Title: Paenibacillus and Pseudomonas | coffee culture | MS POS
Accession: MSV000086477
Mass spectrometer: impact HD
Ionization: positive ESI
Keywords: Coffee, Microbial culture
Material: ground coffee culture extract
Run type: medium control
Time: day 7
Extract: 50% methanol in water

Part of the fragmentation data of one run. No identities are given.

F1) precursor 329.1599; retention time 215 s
data = {105.0263: 107, 123.0037: 182, 131.0457: 113, 137.0221: 380, 143.0489: 147, 147.0078: 103, 151.0408: 103, 157.0664: 98, 161.0267: 196, 171.0485: 98, 200.0412: 203, 213.0637: 166, 233.0738: 103, 234.0787: 124, 237.1012: 158, 249.1062: 171, 251.0849: 134, 267.1161: 193, 275.1228: 132, 293.1360: 259, 327.1278: 128, 329.1608: 1000}

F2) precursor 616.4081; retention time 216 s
data = {86.0487: 103, 98.0512: 1000, 99.0535: 82, 150.0566: 61, 214.0808: 65, 215.1276: 425, 227.1291: 125, 245.1423: 666, 246.1455: 111, 271.1247: 312, 272.1271: 79, 273.1400: 802, 274.1430: 135, 358.2368: 92, 386.2328: 657, 387.2364: 184, 485.3063: 332, 486.3096: 108, 613.2480: 98, 614.2346: 116, 614.2876: 100, 616.4067: 601}

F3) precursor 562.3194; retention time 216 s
data = {80.9831: 70, 86.0481: 74, 110.0282: 90, 120.0395: 80, 148.0399: 58, 176.0413: 77, 190.0658: 62, 194.0898: 66, 226.0957: 107, 227.0890: 73, 336.1387: 173, 402.1967: 63, 403.2215: 64, 449.2309: 591, 450.2332: 176, 451.2456: 86, 546.2049: 65, 559.2243: 115, 559.2793: 85, 560.2295: 192, 560.2917: 98, 562.3205: 1000}

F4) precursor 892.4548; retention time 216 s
data = {86.0479: 262, 120.0398: 212, 136.0380: 89, 156.0398: 76, 182.0501: 99, 183.1192: 79, 199.0788: 135, 227.0776: 334, 293.0983: 73, 311.1065: 78, 372.1800: 171, 407.1806: 91, 408.1668: 999, 409.1717: 225, 485.2713: 88, 562.3239: 84, 888.5254: 79, 889.4152: 203, 889.5456: 1000, 890.3593: 150, 890.4316: 233, 890.5509: 497}

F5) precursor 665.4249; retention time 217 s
data = {86.0481: 1000, 87.0512: 86, 116.0295: 178, 166.0903: 108, 185.1349: 158, 194.0902: 116, 199.1522: 117, 213.1342: 112, 215.1139: 236, 227.1500: 87, 229.1303: 138, 310.1962: 321, 338.1941: 992, 339.1980: 204, 423.2884: 566, 424.2909: 143, 451.2849: 924, 452.2890: 260, 550.3572: 185, 551.3585: 90, 569.3326: 104, 663.3901: 212}

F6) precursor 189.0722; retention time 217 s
data = {80.9820: 90, 107.0166: 279, 118.0217: 120, 119.0141: 95, 121.0360: 214, 130.0270: 88, 131.0216: 178, 132.0298: 221, 133.0150: 119, 134.0209: 103, 145.0396: 1000, 146.0464: 723, 147.0303: 205, 147.0554: 327, 156.0339: 102, 159.0585: 137, 160.0387: 124, 161.0473: 98, 162.0607: 101, 174.0592: 115, 187.0575: 97, 189.0737: 615}

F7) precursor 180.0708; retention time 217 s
data = {91.0074: 47, 104.0059: 76, 109.0103: 66, 111.0126: 65, 118.0239: 121, 119.0306: 65, 120.0027: 210, 124.0365: 80, 132.0036: 49, 133.0135: 276, 134.0217: 97, 134.0584: 55, 138.0176: 102, 146.0237: 169, 147.0325: 1000, 148.0362: 119, 150.0553: 73, 152.0583: 78, 160.0425: 51, 162.0585: 467, 163.0588: 72, 180.0715: 352}

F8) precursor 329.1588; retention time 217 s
data = {80.9846: 322, 105.0248: 248, 137.0226: 437, 147.0475: 288, 151.0402: 225, 160.0423: 233, 161.0270: 435, 173.0614: 210, 198.0267: 227, 200.0421: 219, 214.0630: 227, 218.0908: 223, 240.0760: 217, 254.0956: 256, 268.0783: 209, 271.0825: 219, 286.1239: 305, 293.1375: 391, 310.0942: 390, 310.1277: 251, 327.1292: 397, 329.1619: 1000}

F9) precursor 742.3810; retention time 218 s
data = {86.0481: 660, 110.0264: 212, 120.0394: 250, 183.1209: 235, 211.1149: 297, 212.0749: 212, 240.0741: 273, 283.1463: 213, 310.1955: 281, 316.1734: 326, 338.1929: 1000, 339.1972: 171, 359.1597: 863, 405.1671: 658, 409.2340: 192, 472.2517: 216, 518.2543: 318, 696.3704: 206, 739.2996: 224, 739.3630: 245, 740.2862: 317, 740.3925: 265}

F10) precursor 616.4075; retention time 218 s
data = {80.9840: 154, 86.0470: 250, 98.0503: 1000, 110.0290: 151, 120.0395: 228, 150.0559: 125, 214.0818: 147, 215.1283: 217, 227.1288: 172, 245.1405: 579, 271.1233: 227, 273.1387: 587, 281.1303: 134, 386.2349: 527, 387.2385: 120, 485.3050: 336, 539.9966: 120, 613.2503: 287, 613.3268: 222, 614.2633: 458, 614.3513: 254, 616.4066: 493}

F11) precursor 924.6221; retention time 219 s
data = {197.0993: 172, 211.1174: 137, 310.1960: 595, 311.1986: 105, 381.2751: 136, 393.2396: 174, 409.2721: 360, 411.2521: 136, 492.3132: 315, 493.3160: 91, 510.3243: 450, 511.3260: 112, 581.3660: 212, 591.3846: 283, 609.3970: 376, 610.3981: 124, 680.4376: 595, 681.4393: 218, 694.4526: 107, 793.5247: 361, 794.5263: 149, 924.6223: 1000}

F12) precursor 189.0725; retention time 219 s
data = {91.0082: 80, 95.0031: 218, 107.0179: 126, 108.0252: 80, 118.0238: 153, 130.0255: 91, 131.0214: 213, 132.0300: 268, 133.0142: 75, 133.0375: 104, 144.0432: 132, 145.0394: 1000, 146.0246: 75, 146.0470: 810, 147.0318: 137, 147.0545: 318, 158.0273: 71, 159.0582: 72, 161.0726: 160, 162.0582: 82, 174.0529: 73, 189.0730: 813}

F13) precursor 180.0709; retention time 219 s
data = {91.0065: 86, 104.0044: 73, 108.0004: 53, 109.0076: 96, 109.0315: 51, 118.0230: 103, 119.0325: 89, 120.0039: 82, 122.0193: 62, 124.0342: 83, 133.0127: 297, 134.0215: 207, 137.0399: 62, 146.0238: 159, 147.0315: 1000, 148.0383: 132, 149.0494: 74, 150.0539: 69, 160.0430: 55, 162.0578: 497, 165.0451: 60, 180.0703: 258}

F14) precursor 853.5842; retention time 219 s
data = {98.0514: 294, 211.1531: 271, 237.1367: 203, 239.1514: 367, 338.2287: 504, 421.2743: 161, 439.2847: 694, 440.2901: 141, 520.3457: 318, 521.3515: 127, 538.3572: 569, 539.3599: 189, 609.3965: 1000, 610.3995: 375, 611.3984: 106, 722.4841: 371, 723.4865: 172, 850.4692: 214, 851.3502: 150, 851.4224: 152, 851.4789: 177, 853.5845: 609}

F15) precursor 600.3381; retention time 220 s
data = {84.0321: 91, 86.0480: 286, 116.0286: 152, 120.0399: 1000, 147.0081: 140, 195.0593: 96, 229.1306: 160, 231.1256: 205, 253.0998: 107, 259.1222: 258, 281.1354: 162, 314.1933: 96, 372.1812: 281, 372.2177: 154, 373.1830: 86, 418.1921: 419, 419.1954: 114, 436.2045: 289, 437.2111: 99, 597.2613: 203, 598.2426: 312, 598.2755: 276}

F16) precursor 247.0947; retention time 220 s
data = {91.0072: 176, 96.0345: 383, 138.0535: 1000, 146.0269: 237, 146.0565: 279, 159.0515: 186, 160.0422: 297, 162.0578: 207, 164.0744: 236, 172.0810: 177, 173.0648: 194, 174.0598: 232, 186.0616: 201, 187.0566: 192, 189.0614: 193, 190.0565: 188, 200.0793: 271, 201.0627: 250, 203.0690: 204, 228.0757: 261, 230.0881: 231, 245.0658: 196}

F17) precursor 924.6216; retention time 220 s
data = {197.1006: 206, 211.1179: 141, 310.1967: 618, 326.2293: 181, 377.1696: 138, 381.2737: 153, 393.2382: 193, 409.2711: 365, 411.2518: 153, 439.3214: 139, 492.3120: 351, 510.3240: 479, 511.3268: 140, 581.3648: 193, 591.3859: 286, 609.3955: 348, 610.4011: 130, 680.4367: 570, 681.4369: 210, 793.5237: 369, 794.5253: 165, 924.6221: 1000}

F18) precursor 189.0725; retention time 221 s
data = {79.9995: 137, 106.0214: 111, 107.0167: 261, 118.0243: 152, 119.0238: 96, 130.0265: 199, 131.0214: 238, 132.0279: 252, 133.0124: 223, 133.0420: 102, 144.0428: 164, 145.0395: 1000, 146.0471: 701, 147.0307: 246, 147.0540: 266, 148.0388: 153, 161.0375: 107, 161.0741: 169, 162.0528: 94, 172.0434: 140, 174.0468: 216, 189.0735: 589}

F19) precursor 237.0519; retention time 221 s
data = {105.0246: 45, 112.9806: 249, 120.0418: 40, 124.0339: 42, 126.9993: 200, 129.0305: 39, 136.9884: 45, 147.0430: 42, 150.0432: 147, 154.9995: 1000, 156.0025: 80, 172.0430: 62, 178.0567: 42, 189.0724: 41, 190.0937: 45, 193.0600: 48, 206.0775: 119, 207.0386: 49, 218.0925: 41, 220.0681: 44, 235.0705: 79, 235.1195: 71}

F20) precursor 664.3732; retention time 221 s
data = {70.0130: 83, 80.9848: 63, 86.0482: 295, 95.9983: 71, 150.0548: 82, 166.0901: 212, 183.1202: 124, 194.0874: 126, 211.1180: 92, 229.1302: 429, 313.1754: 83, 408.2182: 94, 438.2325: 99, 451.2840: 117, 551.2869: 90, 661.2639: 95, 661.3172: 128, 661.3965: 105, 662.2448: 129, 662.2845: 210, 662.3888: 124, 664.3714: 1000}

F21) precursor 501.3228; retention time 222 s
data = {86.0479: 355, 120.0389: 97, 132.0620: 59, 137.0216: 47, 149.0680: 53, 157.0991: 277, 158.0834: 982, 159.0854: 86, 185.0988: 92, 186.0827: 1000, 187.0849: 122, 188.0846: 43, 195.0578: 81, 244.0737: 56, 245.1633: 198, 246.1366: 47, 257.1280: 423, 258.1307: 114, 481.1967: 41, 498.2054: 89, 498.2527: 72, 499.2079: 102}

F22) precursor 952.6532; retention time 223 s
data = {100.0669: 486, 310.1941: 107, 338.2290: 244, 437.3060: 584, 438.3048: 143, 520.3395: 102, 523.3093: 116, 538.3565: 435, 539.3585: 148, 581.3605: 110, 619.4173: 335, 620.4291: 111, 637.4294: 522, 638.4340: 186, 708.4681: 928, 709.4718: 368, 710.4718: 132, 821.5559: 541, 822.5593: 295, 950.4644: 127, 950.5298: 140, 952.6548: 1000}

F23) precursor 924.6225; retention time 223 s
data = {197.0996: 115, 211.1170: 104, 310.1956: 396, 377.1700: 127, 381.2757: 99, 393.2374: 156, 409.2713: 240, 411.2512: 121, 439.3205: 108, 492.3100: 215, 510.3229: 345, 511.3264: 95, 581.3681: 140, 591.3856: 238, 609.3962: 273, 610.3989: 117, 680.4352: 533, 681.4400: 183, 793.5242: 235, 794.5266: 129, 922.5083: 91, 924.6215: 1000}

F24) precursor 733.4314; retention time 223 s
data = {70.0130: 31, 86.0491: 37, 120.0398: 37, 148.0400: 62, 182.0854: 31, 211.1178: 59, 214.0841: 34, 229.1302: 59, 233.1397: 243, 234.1447: 34, 235.1210: 115, 261.1382: 127, 263.1191: 85, 320.1365: 30, 434.2523: 54, 620.3430: 64, 730.3262: 82, 731.2532: 32, 731.3090: 68, 731.3605: 71, 731.4574: 39, 733.4323: 1000}

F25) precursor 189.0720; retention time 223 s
data = {91.0068: 406, 95.0026: 185, 107.0169: 148, 115.0122: 278, 117.0274: 263, 118.0229: 160, 119.0186: 152, 121.0350: 167, 130.0250: 204, 131.0239: 262, 132.0291: 165, 145.0395: 908, 146.0245: 140, 146.0475: 547, 147.0548: 280, 148.0151: 237, 148.0401: 148, 159.0559: 232, 161.0747: 168, 173.0253: 147, 174.0462: 176, 189.0733: 1000}

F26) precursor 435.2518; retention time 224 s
data = {80.9844: 47, 86.0476: 45, 95.9998: 43, 116.0288: 78, 151.0874: 322, 152.0909: 49, 179.0874: 115, 195.0609: 56, 207.0859: 1000, 208.0891: 123, 222.0849: 156, 229.1297: 65, 256.0759: 33, 277.1725: 34, 289.1687: 49, 292.1828: 62, 335.1799: 591, 336.1817: 112, 432.3016: 63, 433.1747: 85, 433.3124: 33, 435.2547: 100}

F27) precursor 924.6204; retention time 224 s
data = {197.0993: 140, 211.1167: 127, 272.1392: 88, 310.1956: 429, 326.2269: 183, 377.1707: 241, 381.2744: 108, 393.2382: 125, 409.2727: 208, 411.2527: 119, 439.3195: 217, 492.3135: 223, 510.3230: 265, 552.4101: 132, 581.3708: 118, 591.3851: 159, 609.3975: 234, 680.4365: 389, 681.4377: 133, 793.5251: 211, 794.5275: 100, 924.6241: 1000}

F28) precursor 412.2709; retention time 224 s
data = {70.0132: 196, 86.0483: 52, 110.0182: 57, 120.0393: 39, 149.0257: 38, 152.0718: 41, 154.0877: 1000, 155.0913: 102, 166.0538: 38, 182.0870: 734, 183.0896: 108, 195.0595: 64, 202.0579: 38, 206.0560: 39, 216.0715: 40, 280.1139: 41, 297.1117: 42, 392.1397: 45, 392.1798: 40, 410.1539: 113, 410.1889: 116, 410.2586: 91}

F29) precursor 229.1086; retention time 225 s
data = {103.0108: 151, 105.0256: 873, 110.0043: 169, 125.0309: 983, 159.0570: 209, 160.0445: 283, 161.0383: 237, 172.0432: 207, 174.0570: 183, 182.0667: 1000, 183.0649: 303, 184.0459: 170, 186.0613: 229, 187.0680: 183, 198.0596: 154, 200.0768: 152, 210.0653: 877, 211.0667: 194, 214.0614: 156, 227.0604: 155, 227.0947: 330, 229.1053: 170}

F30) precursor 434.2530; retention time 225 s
data = {80.9843: 62, 86.0486: 79, 120.0399: 146, 137.0217: 76, 151.0885: 236, 179.0877: 86, 188.0398: 66, 195.0587: 89, 204.0735: 61, 207.0860: 631, 208.0886: 74, 222.0847: 269, 230.0971: 60, 240.0788: 60, 289.1779: 88, 335.1788: 1000, 336.1825: 186, 390.1585: 69, 432.1411: 116, 432.1822: 158, 432.3077: 100, 434.2545: 634}

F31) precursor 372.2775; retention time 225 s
data = {80.9844: 32, 95.0059: 27, 95.9994: 31, 120.0403: 30, 137.0213: 26, 148.0393: 32, 159.0564: 27, 160.0420: 27, 163.0175: 38, 177.0701: 31, 192.0725: 38, 216.0758: 121, 217.0832: 31, 230.1032: 31, 231.0979: 26, 244.0741: 40, 255.1913: 36, 258.0909: 27, 324.1444: 28, 370.1045: 34, 370.1550: 64, 372.2782: 1000}

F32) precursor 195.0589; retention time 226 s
data = {68.9925: 11, 83.0110: 47, 108.9966: 27, 110.0042: 16, 110.0284: 203, 111.0115: 18, 123.0023: 115, 125.0301: 64, 138.0287: 1000, 139.0314: 57, 195.0596: 329}

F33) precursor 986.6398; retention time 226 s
data = {86.0473: 10, 180.0715: 13, 293.1682: 19, 320.1440: 10, 329.1927: 11, 364.2464: 10, 392.2425: 23, 442.2846: 16, 475.2839: 10, 493.2956: 22, 555.3699: 24, 556.3683: 9, 574.3605: 11, 663.4128: 17, 668.4613: 15, 983.3969: 11, 983.4324: 12, 983.5039: 19, 983.5702: 11, 984.4714: 13, 984.5300: 21, 986.6399: 1000}

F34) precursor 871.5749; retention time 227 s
data = {86.0482: 52, 155.0462: 45, 185.1346: 68, 213.1326: 363, 227.1509: 155, 281.2027: 61, 320.1446: 527, 321.1500: 115, 326.2290: 768, 327.2303: 115, 340.2455: 227, 390.1562: 56, 394.2976: 50, 411.3232: 153, 433.2369: 156, 439.3198: 1000, 440.3236: 232, 453.3376: 123, 524.4140: 119, 552.4091: 507, 553.4132: 184, 871.5733: 104}

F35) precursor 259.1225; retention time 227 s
data = {98.9301: 255, 107.0181: 165, 122.0427: 307, 133.0365: 181, 135.0531: 432, 146.0214: 176, 147.0570: 220, 148.0636: 293, 149.0712: 843, 163.0898: 1000, 174.0238: 175, 188.0399: 205, 200.0809: 225, 201.0728: 542, 229.0729: 724, 240.0786: 190, 241.0757: 174, 243.0895: 786, 244.0976: 635, 257.0705: 226, 257.1053: 495, 259.1225: 723}

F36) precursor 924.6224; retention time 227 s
data = {86.0490: 148, 197.0988: 177, 211.1166: 212, 310.1958: 602, 326.2290: 148, 377.1706: 199, 393.2395: 180, 409.2712: 205, 492.3123: 172, 510.3245: 234, 581.3644: 158, 591.3850: 163, 609.3975: 283, 680.4373: 399, 681.4382: 199, 793.5181: 286, 794.5324: 188, 921.4750: 221, 921.4938: 215, 922.4434: 289, 922.4874: 287, 924.6243: 1000}

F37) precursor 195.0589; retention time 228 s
data = {83.0113: 46, 108.9963: 28, 110.0283: 209, 111.0301: 11, 123.0022: 121, 125.0308: 24, 138.0286: 1000, 139.0319: 53, 195.0590: 300}

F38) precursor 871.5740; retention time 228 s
data = {86.0480: 79, 155.0473: 59, 185.1356: 53, 199.1521: 54, 213.1336: 336, 227.1510: 170, 281.2024: 61, 320.1450: 589, 321.1488: 96, 326.2285: 895, 327.2328: 161, 340.2453: 186, 411.3228: 136, 433.2360: 128, 439.3207: 1000, 440.3232: 210, 441.3256: 53, 453.3377: 125, 524.4141: 124, 552.4104: 542, 553.4134: 179, 871.5728: 113}

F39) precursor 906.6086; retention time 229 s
data = {150.0561: 141, 197.0997: 149, 211.1179: 273, 291.1535: 175, 310.1967: 764, 311.2014: 189, 381.2747: 158, 390.2279: 230, 393.2390: 623, 409.2716: 254, 491.2800: 249, 492.3123: 1000, 493.3150: 271, 572.3424: 167, 590.3562: 184, 591.3857: 656, 592.3873: 230, 661.3940: 446, 662.4208: 360, 663.4270: 170, 775.5112: 236, 906.6099: 810}

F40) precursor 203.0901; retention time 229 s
data = {95.0016: 195, 121.0349: 1000, 122.0404: 157, 132.0406: 118, 133.0388: 97, 135.0538: 222, 144.0433: 129, 145.0393: 466, 146.0281: 109, 146.0495: 215, 147.0319: 131, 147.0551: 115, 159.0577: 943, 160.0427: 109, 160.0658: 687, 161.0501: 134, 161.0723: 406, 174.0594: 89, 175.0912: 96, 188.0643: 106, 189.0480: 89, 203.0897: 829}

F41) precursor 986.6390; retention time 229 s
data = {86.0483: 33, 136.0364: 33, 138.0915: 40, 140.1047: 25, 163.0053: 24, 229.1307: 31, 245.0995: 24, 320.1450: 26, 329.1909: 35, 433.2346: 25, 439.3172: 26, 442.2896: 39, 473.2710: 26, 555.3730: 106, 609.3563: 25, 668.4608: 34, 983.3918: 35, 983.4749: 50, 983.5778: 24, 984.4326: 44, 984.5092: 65, 986.6395: 1000}

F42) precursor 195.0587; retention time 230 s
data = {68.9916: 14, 83.0113: 49, 108.9973: 25, 110.0283: 232, 111.0136: 15, 111.0323: 10, 123.0023: 118, 125.0312: 14, 138.0287: 1000, 139.0314: 57, 195.0592: 313}

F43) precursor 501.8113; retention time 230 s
data = {80.9842: 208, 86.0482: 1000, 120.0409: 194, 132.0627: 358, 152.0722: 206, 157.1000: 176, 180.0712: 237, 185.0988: 170, 195.0597: 246, 202.0582: 118, 211.1182: 141, 245.1637: 462, 277.1339: 132, 293.1676: 139, 390.2299: 185, 393.2393: 124, 459.2898: 136, 487.2839: 120, 489.3050: 157, 499.2259: 306, 500.2021: 459, 500.2827: 274}

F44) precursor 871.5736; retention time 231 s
data = {86.0480: 142, 213.1342: 242, 227.1513: 155, 320.1443: 584, 321.1486: 128, 326.2290: 959, 327.2301: 201, 340.2461: 191, 357.1870: 119, 411.3233: 124, 433.2363: 183, 439.3200: 1000, 440.3241: 227, 453.3391: 125, 524.4128: 146, 552.4113: 448, 553.4158: 200, 868.3900: 96, 868.4445: 113, 868.5335: 121, 869.3782: 105, 869.4521: 125}

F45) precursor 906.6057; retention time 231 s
data = {86.0477: 119, 150.0553: 103, 211.1177: 118, 292.1837: 243, 310.1967: 346, 390.2294: 96, 393.2400: 308, 409.2694: 122, 473.2736: 115, 491.2846: 152, 492.3111: 488, 493.3162: 133, 572.3447: 119, 590.3517: 144, 591.3855: 299, 592.3892: 89, 661.3967: 247, 662.4244: 288, 775.5131: 153, 903.4778: 87, 904.4970: 100, 906.6110: 1000}

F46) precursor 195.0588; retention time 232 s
data = {68.9916: 11, 80.9955: 13, 83.0110: 52, 108.9962: 29, 110.0284: 196, 111.0132: 11, 123.0026: 106, 125.0300: 15, 138.0286: 1000, 139.0317: 55, 195.0591: 291}

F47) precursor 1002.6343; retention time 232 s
data = {152.0717: 15, 310.1974: 15, 390.2277: 48, 461.3048: 12, 489.3018: 66, 490.3086: 19, 572.3434: 34, 573.3451: 14, 590.3572: 51, 591.3605: 16, 671.4147: 60, 672.4155: 23, 689.4282: 46, 690.4333: 13, 760.4658: 113, 761.4680: 44, 762.4684: 12, 873.5528: 50, 874.5547: 23, 1000.5170: 13, 1000.6418: 21, 1002.6354: 1000}

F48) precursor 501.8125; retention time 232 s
data = {80.9843: 261, 86.0476: 1000, 120.0405: 312, 128.1050: 159, 132.0626: 524, 152.0710: 256, 157.0985: 490, 168.0694: 386, 180.0705: 207, 185.0984: 251, 195.0586: 365, 239.1154: 310, 245.1638: 627, 246.1398: 153, 277.1339: 165, 390.2248: 241, 392.2059: 665, 393.2435: 155, 499.2121: 620, 499.2729: 385, 500.1729: 448, 500.2192: 766}

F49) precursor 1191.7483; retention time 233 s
data = {211.1177: 86, 310.1953: 223, 409.2685: 180, 411.2521: 88, 484.3101: 101, 492.3118: 191, 510.3259: 264, 512.2999: 88, 581.3681: 118, 591.3845: 191, 592.3859: 89, 609.3975: 317, 610.3986: 123, 680.4346: 430, 681.4409: 164, 694.4495: 87, 793.5262: 365, 794.5242: 165, 906.6127: 210, 907.6072: 111, 1189.5688: 99, 1191.7490: 1000}

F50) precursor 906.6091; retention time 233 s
data = {211.1196: 206, 291.1507: 160, 292.1851: 326, 310.1973: 282, 390.2302: 186, 393.2433: 249, 473.2713: 154, 491.2812: 193, 492.3147: 383, 493.3242: 148, 572.3426: 157, 591.3857: 318, 592.4023: 276, 661.3953: 298, 662.4231: 264, 663.4430: 300, 775.5174: 157, 776.5280: 169, 903.4219: 154, 904.3587: 143, 904.4405: 177, 906.6095: 1000}

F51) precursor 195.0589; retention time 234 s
data = {83.0112: 55, 108.9968: 38, 110.0284: 225, 111.0119: 16, 111.0299: 12, 123.0022: 120, 138.0286: 1000, 139.0323: 65, 195.0589: 323}

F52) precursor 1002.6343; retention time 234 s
data = {180.0716: 8, 293.1686: 10, 390.2300: 15, 487.2881: 8, 489.3022: 19, 493.3034: 12, 572.3438: 16, 590.3526: 19, 671.4123: 19, 687.4111: 10, 689.4277: 19, 758.4529: 7, 760.4638: 34, 761.4708: 15, 871.5429: 10, 873.5516: 13, 874.5618: 8, 984.6299: 9, 999.5597: 9, 1000.4875: 13, 1000.6200: 12, 1002.6358: 1000}

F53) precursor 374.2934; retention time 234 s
data = {80.9830: 17, 81.0202: 13, 95.9972: 19, 114.0124: 16, 120.0395: 17, 135.0781: 18, 136.0366: 14, 149.0963: 21, 151.0420: 16, 159.0412: 13, 202.0954: 14, 214.0932: 14, 218.1302: 14, 242.0936: 13, 258.0920: 13, 259.0824: 14, 270.0933: 15, 283.0769: 33, 372.1356: 39, 372.1709: 31, 372.2784: 181, 374.2941: 1000}

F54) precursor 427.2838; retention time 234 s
data = {80.9839: 106, 86.0481: 1000, 87.0494: 103, 95.9973: 104, 120.0383: 108, 138.0912: 103, 156.0685: 343, 168.0692: 108, 188.0409: 112, 188.0776: 103, 195.0571: 207, 196.0656: 107, 200.0453: 149, 267.0888: 105, 270.0955: 110, 280.1133: 126, 328.1328: 125, 364.1395: 114, 411.1834: 125, 425.1614: 167, 425.1936: 135, 425.2270: 127}

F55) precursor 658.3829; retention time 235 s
data = {70.0128: 204, 86.0481: 143, 120.0394: 157, 163.0054: 86, 177.0224: 70, 183.1200: 207, 195.0594: 91, 196.1047: 77, 211.1162: 142, 217.1084: 147, 228.1461: 221, 229.1308: 1000, 230.1324: 103, 245.1051: 200, 260.1055: 74, 281.1314: 282, 283.1457: 431, 428.2138: 84, 473.2702: 77, 655.3073: 146, 655.3661: 133, 656.3133: 182}

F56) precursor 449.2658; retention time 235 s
data = {80.9844: 137, 120.0381: 130, 137.0215: 186, 146.0249: 108, 160.0461: 116, 163.0050: 105, 188.0418: 156, 195.0577: 194, 207.0878: 156, 221.1017: 241, 241.0716: 126, 259.0844: 143, 266.1632: 138, 298.1321: 117, 347.1191: 107, 430.1599: 136, 446.1916: 107, 446.2311: 132, 447.1526: 178, 447.1924: 238, 447.2199: 197, 449.2656: 1000}

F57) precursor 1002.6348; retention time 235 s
data = {152.0713: 12, 180.0706: 9, 293.1678: 10, 310.1974: 13, 390.2285: 26, 489.3005: 35, 490.2975: 9, 572.3458: 22, 590.3547: 37, 671.4131: 25, 672.4193: 15, 689.4253: 24, 758.4556: 9, 760.4659: 58, 761.4667: 23, 873.5488: 23, 874.5574: 12, 984.6259: 10, 999.4816: 10, 1000.5167: 12, 1000.5934: 14, 1002.6353: 1000}

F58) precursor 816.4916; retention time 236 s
data = {86.0481: 120, 136.0378: 930, 137.0410: 86, 157.0988: 52, 185.0987: 98, 235.0843: 116, 245.1627: 122, 249.1379: 51, 310.1970: 60, 316.2065: 52, 338.1936: 467, 339.1964: 96, 348.1789: 125, 473.2700: 321, 474.2719: 87, 479.2822: 61, 501.2666: 1000, 502.2703: 280, 572.3065: 988, 573.3100: 341, 685.3954: 182, 686.3984: 70}

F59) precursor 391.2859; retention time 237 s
data = {80.9847: 143, 95.9990: 1000, 107.0424: 160, 120.0408: 101, 125.0539: 119, 136.0391: 89, 142.0862: 102, 158.0618: 93, 170.0851: 152, 195.0594: 126, 246.1288: 186, 247.1262: 149, 267.0928: 90, 279.2144: 114, 310.0868: 91, 376.1448: 116, 388.3110: 125, 389.1543: 135, 389.1672: 151, 389.2097: 105, 389.3172: 102, 391.2852: 793}

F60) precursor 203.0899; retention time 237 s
data = {95.0023: 133, 118.0240: 160, 121.0356: 431, 131.0214: 118, 132.0424: 217, 134.0206: 117, 135.0544: 341, 145.0400: 466, 146.0478: 135, 147.0318: 145, 157.0390: 154, 159.0569: 441, 160.0424: 167, 160.0645: 283, 161.0478: 161, 173.0407: 165, 185.0428: 131, 186.0471: 176, 188.0644: 235, 189.0481: 121, 201.0735: 206, 203.0892: 1000}
